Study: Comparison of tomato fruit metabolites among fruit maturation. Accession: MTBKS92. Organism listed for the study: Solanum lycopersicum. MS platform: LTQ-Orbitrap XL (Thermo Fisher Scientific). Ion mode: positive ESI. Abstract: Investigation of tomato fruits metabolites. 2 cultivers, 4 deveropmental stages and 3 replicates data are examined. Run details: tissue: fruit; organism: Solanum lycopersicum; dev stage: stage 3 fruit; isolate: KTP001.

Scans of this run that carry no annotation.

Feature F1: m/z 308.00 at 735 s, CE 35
113.90 6
114.86 9
115.91 2
174.96 2
177.10 3
178.11 2
201.91 10
208.02 3
208.92 3
243.89 30
245.07 6
248.14 3
249.28 3
265.78 31
279.95 64
290.08 19
291.15 57
308.03 100

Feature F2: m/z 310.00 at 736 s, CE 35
113.85 5
201.90 4
203.79 7
208.02 2
209.00 2
210.86 1
225.11 2
239.98 2
243.97 15
245.86 37
246.98 3
251.18 3
267.87 36
273.92 2
281.90 99
291.93 6
293.10 3
309.91 100

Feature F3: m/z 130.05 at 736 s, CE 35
83.82 27
101.90 1
111.89 1
129.80 100

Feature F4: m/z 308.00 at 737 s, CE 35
113.88 12
114.92 9
115.89 2
157.09 2
176.99 3
177.99 2
201.96 7
209.05 2
243.94 26
244.96 5
247.06 2
248.10 4
265.26 4
265.92 21
279.92 51
289.98 36
291.11 73
308.02 100

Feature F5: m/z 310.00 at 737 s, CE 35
113.87 3
201.90 4
203.88 6
207.96 2
209.01 2
209.92 2
224.81 2
239.92 2
243.98 15
245.28 4
245.92 25
247.01 3
251.03 3
267.82 37
281.89 89
291.97 4
293.11 3
309.87 100

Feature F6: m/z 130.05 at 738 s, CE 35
83.78 28
101.96 1
111.89 1
129.84 100

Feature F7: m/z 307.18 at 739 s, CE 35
113.89 12
114.89 9
157.04 2
177.00 6
236.06 1
243.98 2
247.05 4
248.07 4
265.09 5
265.89 1
279.88 4
290.07 100
291.19 3
307.12 69

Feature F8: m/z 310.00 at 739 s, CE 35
113.89 6
176.93 2
201.81 3
203.95 9
207.91 3
208.98 2
210.12 2
243.95 19
245.86 41
246.91 5
250.90 4
264.91 2
267.90 41
274.02 2
281.92 96
292.12 9
293.16 3
309.91 100

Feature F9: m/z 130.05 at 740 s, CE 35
83.80 29
101.92 1
111.90 1
129.84 100

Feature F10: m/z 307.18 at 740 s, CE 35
113.92 11
114.95 9
157.09 2
176.96 6
235.98 1
243.93 2
247.07 4
248.10 4
265.11 4
279.87 3
290.04 100
291.14 3
307.06 68

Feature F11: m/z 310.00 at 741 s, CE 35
113.83 4
201.93 5
203.94 5
207.99 3
208.90 2
239.90 2
243.87 15
245.89 32
246.96 5
251.03 2
263.88 2
264.88 1
267.79 38
269.02 2
281.93 93
291.97 7
293.11 7
309.88 100

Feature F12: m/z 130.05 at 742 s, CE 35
83.79 29
101.98 1
111.88 1
129.85 100

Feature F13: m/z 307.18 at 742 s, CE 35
113.91 13
114.86 11
156.98 2
176.93 7
236.06 1
243.98 2
247.05 4
248.11 3
265.04 5
279.88 4
290.03 100
291.05 4
307.08 72

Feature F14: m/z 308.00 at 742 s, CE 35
113.90 13
114.96 18
115.91 4
157.06 2
158.02 2
177.04 5
177.93 5
201.96 4
243.91 24
245.02 3
248.13 8
249.11 4
265.26 3
265.94 19
279.95 39
290.30 55
291.07 100
308.07 89

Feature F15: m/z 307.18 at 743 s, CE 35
113.93 12
114.92 11
157.05 2
176.99 7
243.93 2
247.13 5
248.17 3
265.04 4
265.93 1
279.93 3
290.04 100
291.02 4
307.05 70

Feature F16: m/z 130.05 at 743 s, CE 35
83.79 28
101.87 1
111.91 1
129.85 100

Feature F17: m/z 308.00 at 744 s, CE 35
113.91 11
114.86 13
115.90 3
157.03 2
176.99 4
178.08 3
201.97 7
243.96 23
245.01 3
247.10 2
248.09 4
249.00 3
265.20 4
265.89 21
279.87 44
290.02 37
291.04 90
308.03 100

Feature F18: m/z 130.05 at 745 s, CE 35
83.76 30
101.90 1
111.90 1
129.86 100

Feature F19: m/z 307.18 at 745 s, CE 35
113.93 13
114.89 9
156.92 3
176.93 7
201.82 1
236.04 1
243.89 4
247.05 4
248.01 3
265.05 4
265.94 1
279.94 6
290.04 100
291.02 7
307.11 69

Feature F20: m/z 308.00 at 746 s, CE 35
113.87 9
114.94 12
116.04 5
174.81 2
176.95 3
177.90 3
178.87 2
201.92 10
207.85 3
243.92 32
244.95 4
248.25 6
249.00 3
265.81 33
279.85 59
290.03 35
291.18 89
308.06 100

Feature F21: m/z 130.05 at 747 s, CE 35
83.81 25
101.98 1
111.93 1
112.89 1
129.82 100

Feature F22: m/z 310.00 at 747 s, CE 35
113.88 5
176.89 2
179.94 2
201.88 4
203.91 7
207.93 3
209.07 4
244.01 17
245.17 3
245.93 28
246.90 3
267.82 42
268.97 2
281.88 100
282.93 2
291.95 9
293.16 3
309.92 99

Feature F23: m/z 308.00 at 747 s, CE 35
113.89 6
114.86 9
115.99 3
176.97 3
178.86 2
201.91 8
207.99 3
208.97 3
243.95 36
244.90 4
248.14 3
249.11 3
265.37 5
266.01 23
279.93 50
290.00 29
291.13 55
308.00 100

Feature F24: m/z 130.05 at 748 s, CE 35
83.81 28
111.93 1
129.84 100

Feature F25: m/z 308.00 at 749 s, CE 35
113.86 6
114.83 10
116.05 3
176.97 3
177.92 2
201.93 12
208.08 3
208.95 4
243.92 43
245.02 5
248.02 4
263.00 3
265.80 39
271.78 2
279.88 78
290.05 30
291.00 58
308.00 100

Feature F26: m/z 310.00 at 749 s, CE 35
113.95 6
176.76 3
201.93 5
203.76 8
207.87 3
209.06 3
243.91 13
245.22 4
245.95 30
247.09 5
264.98 3
267.81 37
268.83 2
274.14 2
281.90 87
282.99 2
292.05 8
309.89 100

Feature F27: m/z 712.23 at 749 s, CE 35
213.01 5
230.96 23
248.84 13
252.96 3
273.13 1
338.56 2
344.70 3
356.98 8
362.99 5
374.17 4
374.87 24
380.84 10
392.34 10
392.97 51
410.07 16
410.79 100
541.82 2
542.77 6

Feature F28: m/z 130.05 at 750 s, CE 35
83.81 29
101.97 1
111.87 1
129.85 100

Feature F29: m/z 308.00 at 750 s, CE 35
113.90 2
114.90 5
174.81 3
178.90 2
179.96 2
201.96 8
207.96 4
208.97 3
243.91 47
245.04 8
248.07 2
265.80 29
266.85 2
279.86 75
280.99 2
290.01 16
291.07 33
307.94 100

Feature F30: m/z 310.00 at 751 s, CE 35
113.80 4
176.94 1
201.96 5
203.92 7
208.13 2
208.99 2
209.95 2
243.95 13
244.92 2
245.99 32
247.03 6
264.79 2
267.79 32
268.99 2
281.88 91
292.00 7
293.10 2
309.92 100

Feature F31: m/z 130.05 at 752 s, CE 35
83.78 24
101.91 1
111.89 1
129.83 100

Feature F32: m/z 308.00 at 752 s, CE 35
113.89 2
115.02 3
176.94 1
178.97 4
201.90 12
208.01 3
208.95 4
243.99 55
244.99 8
262.96 1
265.91 45
266.94 2
272.10 2
272.81 1
279.90 86
290.06 13
291.03 27
307.94 100

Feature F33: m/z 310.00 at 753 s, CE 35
113.84 5
179.81 1
201.96 4
203.92 9
209.03 3
210.12 3
211.05 2
243.92 16
244.86 2
245.95 32
247.01 3
252.10 2
267.86 39
269.00 2
281.86 89
292.03 7
293.00 1
309.86 100

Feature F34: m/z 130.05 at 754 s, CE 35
83.79 28
101.88 1
111.93 1
112.95 1
129.79 100

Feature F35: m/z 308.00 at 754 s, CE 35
114.98 1
174.93 2
179.00 4
180.11 1
201.88 11
208.01 4
209.01 1
237.86 2
243.89 41
244.96 5
246.17 1
262.97 2
265.88 40
279.90 73
280.97 1
290.18 9
291.01 9
307.84 100

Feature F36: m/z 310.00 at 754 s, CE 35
113.79 4
176.99 2
201.88 5
203.84 9
208.20 1
208.99 2
224.86 1
239.93 1
243.98 17
245.29 3
245.94 31
246.95 6
267.85 39
281.95 86
283.10 2
291.95 8
292.90 2
309.98 100

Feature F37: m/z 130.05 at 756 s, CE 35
83.82 23
129.83 100

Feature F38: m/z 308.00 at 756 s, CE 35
174.95 2
178.89 2
179.86 2
201.88 11
208.03 3
209.05 4
222.72 2
243.89 43
245.04 7
265.80 36
272.09 1
273.00 2
279.91 73
280.97 3
289.96 13
291.02 10
299.07 1
307.91 100

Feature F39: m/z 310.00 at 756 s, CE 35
114.03 5
176.92 2
201.90 4
203.96 8
209.02 3
209.96 3
240.00 1
243.97 13
245.90 32
246.97 5
252.10 2
263.81 2
265.06 2
267.89 34
281.96 84
291.92 7
293.03 2
309.87 100

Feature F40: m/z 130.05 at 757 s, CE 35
83.79 28
101.94 1
111.96 1
113.00 1
129.80 100

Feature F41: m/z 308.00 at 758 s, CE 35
174.92 2
178.99 3
201.82 12
208.01 4
209.00 4
223.00 2
243.88 50
244.92 12
262.32 1
262.93 2
265.79 42
267.00 2
272.13 2
279.85 83
280.84 1
290.05 13
291.01 8
307.97 100

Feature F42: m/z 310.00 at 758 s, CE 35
113.91 6
176.90 1
201.79 4
203.87 8
207.92 3
209.02 2
243.92 16
245.88 29
247.06 3
264.00 2
265.13 1
267.81 37
268.92 2
273.94 1
281.88 86
282.74 3
291.94 8
309.95 100

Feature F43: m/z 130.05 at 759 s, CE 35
83.80 27
101.96 1
111.91 1
129.85 100

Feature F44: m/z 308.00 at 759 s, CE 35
174.89 2
179.03 4
201.92 11
207.87 3
209.01 4
222.82 2
239.85 2
243.87 39
245.02 6
262.94 2
265.84 36
266.80 2
279.86 77
280.92 2
289.24 2
290.02 8
290.96 6
307.90 100

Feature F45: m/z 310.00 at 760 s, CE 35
113.76 4
179.81 2
201.94 3
203.96 5
207.97 3
211.09 2
244.02 17
245.29 3
245.93 26
247.02 6
264.05 2
264.92 2
267.82 38
269.04 2
281.92 92
283.09 2
292.07 6
309.89 100

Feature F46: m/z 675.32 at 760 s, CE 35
282.02 2
300.03 2
376.11 2
429.06 18
528.02 100
562.04 4
657.06 5

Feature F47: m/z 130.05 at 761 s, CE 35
83.78 28
101.91 1
111.86 1
112.91 1
129.80 100

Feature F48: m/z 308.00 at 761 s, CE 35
174.98 2
178.85 3
201.87 9
207.98 4
209.07 3
215.94 1
222.88 2
243.95 45
244.95 7
248.35 1
265.85 38
272.05 1
273.04 2
279.92 88
281.06 2
290.03 11
291.07 6
307.93 100

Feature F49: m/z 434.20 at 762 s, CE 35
144.86 10
146.99 6
159.00 3
162.93 13
164.91 4
201.09 14
216.92 8
219.02 15
230.98 5
241.01 11
254.90 41
258.82 49
276.90 13
284.90 55
294.82 100
302.09 7
416.09 3
416.79 5

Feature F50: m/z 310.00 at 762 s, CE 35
113.92 3
176.84 2
201.85 3
203.94 9
208.03 2
209.03 2
209.88 1
239.86 2
243.93 15
245.78 36
247.05 3
264.00 2
267.85 36
269.03 1
281.88 80
282.95 1
292.04 6
309.86 100

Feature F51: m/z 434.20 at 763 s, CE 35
144.86 8
146.99 5
162.89 13
164.86 5
201.00 13
216.93 10
219.01 15
222.90 3
231.04 4
240.80 11
255.00 42
258.88 43
276.86 17
284.33 5
285.02 51
294.86 100
302.06 5
416.58 5

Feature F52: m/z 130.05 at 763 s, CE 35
83.78 25
101.95 1
111.94 1
129.84 100

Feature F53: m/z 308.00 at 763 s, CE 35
174.86 3
178.98 2
201.88 12
207.99 5
208.94 4
222.96 2
243.92 51
244.99 6
262.98 2
265.79 38
266.84 3
279.86 78
281.00 4
289.39 2
290.08 5
291.05 6
299.25 1
307.96 100

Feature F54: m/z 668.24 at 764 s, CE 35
213.04 3
230.94 20
248.95 13
344.99 9
356.95 4
362.42 2
363.07 19
374.24 3
374.95 18
380.92 10
392.78 60
410.16 28
410.82 100
488.99 4
500.76 3
506.67 3
524.69 2
542.47 20

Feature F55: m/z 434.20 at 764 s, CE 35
126.90 3
144.97 8
147.02 6
162.86 12
164.99 3
200.97 14
217.00 7
218.99 16
223.01 4
230.93 3
240.98 8
254.92 41
258.85 42
276.97 15
284.95 57
294.80 100
302.07 6
416.72 3

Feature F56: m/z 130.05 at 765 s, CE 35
83.79 28
101.97 1
111.89 1
129.85 100

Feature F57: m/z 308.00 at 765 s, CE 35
174.82 3
178.95 2
180.00 1
201.83 13
208.03 3
208.95 4
220.46 1
243.89 41
244.87 8
248.09 2
265.84 36
266.90 2
273.12 1
279.90 83
281.05 2
289.89 8
290.95 4
307.94 100

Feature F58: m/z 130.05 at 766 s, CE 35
83.78 26
101.94 1
129.85 100

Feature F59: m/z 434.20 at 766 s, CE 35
126.91 3
144.98 10
146.91 6
159.05 3
162.93 14
189.02 3
201.09 17
216.84 10
218.96 15
222.90 3
231.07 4
240.82 10
254.94 49
258.84 46
276.82 16
284.86 58
294.82 100
302.00 5

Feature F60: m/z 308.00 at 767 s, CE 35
174.88 2
178.99 2
201.98 11
208.03 4
208.97 3
216.01 2
222.68 2
243.92 39
244.93 8
265.89 40
266.95 2
272.12 1
279.86 83
281.01 2
289.39 1
290.21 7
291.03 2
307.87 100

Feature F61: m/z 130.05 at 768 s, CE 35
83.77 28
101.89 1
111.86 1
129.87 100

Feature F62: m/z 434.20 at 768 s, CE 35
126.90 3
144.90 7
146.94 7
162.95 16
164.95 3
201.07 15
216.93 9
218.91 16
222.93 4
231.08 4
240.83 11
254.87 48
258.87 49
276.84 16
284.88 59
294.81 100
301.94 5
416.53 5

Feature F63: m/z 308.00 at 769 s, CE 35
174.92 2
178.88 2
201.84 10
207.93 3
208.97 7
216.03 2
222.79 2
243.94 51
244.90 8
262.96 1
265.86 38
266.89 2
272.93 1
279.92 84
280.98 2
290.10 11
290.86 3
307.85 100

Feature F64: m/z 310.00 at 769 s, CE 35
113.91 6
122.96 2
201.86 5
203.82 9
207.93 2
209.07 3
210.93 1
244.00 12
245.18 3
245.98 31
246.94 5
264.93 2
267.86 37
268.97 3
281.93 88
291.93 9
293.08 2
309.87 100

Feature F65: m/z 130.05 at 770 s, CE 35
83.80 27
101.93 1
111.85 1
129.84 100

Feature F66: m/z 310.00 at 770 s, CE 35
114.03 5
174.91 1
176.82 1
201.97 3
203.96 7
207.98 3
208.91 2
210.00 2
211.02 2
224.95 1
243.86 16
245.86 36
246.88 7
267.86 37
274.02 2
281.91 100
292.01 11
309.91 99

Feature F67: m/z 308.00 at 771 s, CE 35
174.93 2
179.04 3
179.80 2
194.76 1
201.85 15
208.03 3
209.03 6
243.89 52
244.98 9
262.21 2
265.82 41
266.82 1
272.07 1
279.81 79
280.78 3
290.04 8
291.02 5
307.89 100

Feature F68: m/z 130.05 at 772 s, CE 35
83.76 27
101.94 1
111.89 1
129.84 100

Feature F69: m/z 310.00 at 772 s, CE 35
113.85 4
176.81 2
201.96 5
203.83 9
208.06 3
209.03 2
239.95 2
243.88 15
245.11 3
245.95 35
247.01 4
264.36 2
265.17 2
267.84 38
269.01 2
281.86 100
291.97 9
309.92 98

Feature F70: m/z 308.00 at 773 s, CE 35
174.91 4
179.12 2
201.84 16
207.91 4
209.01 5
239.74 1
243.96 49
244.97 9
265.83 44
266.95 3
272.08 1
272.87 3
279.94 87
280.94 2
289.94 13
290.89 4
299.06 1
307.93 100

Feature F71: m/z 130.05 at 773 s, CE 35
83.76 28
101.94 1
111.91 1
129.82 100

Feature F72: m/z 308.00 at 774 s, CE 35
174.69 2
178.92 2
179.87 2
201.81 11
208.00 3
209.01 2
243.90 42
244.88 8
262.26 1
264.93 2
265.86 38
267.00 1
271.86 2
279.89 73
280.93 3
289.90 6
290.90 4
307.92 100

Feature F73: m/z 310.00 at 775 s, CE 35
113.80 5
201.99 3
203.86 8
207.87 2
208.91 3
211.11 2
244.01 13
245.16 3
245.94 28
246.95 5
264.24 2
267.83 34
268.95 2
281.85 81
282.89 1
292.03 7
301.19 3
309.88 100

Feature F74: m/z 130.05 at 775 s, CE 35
83.83 28
111.91 1
129.82 100
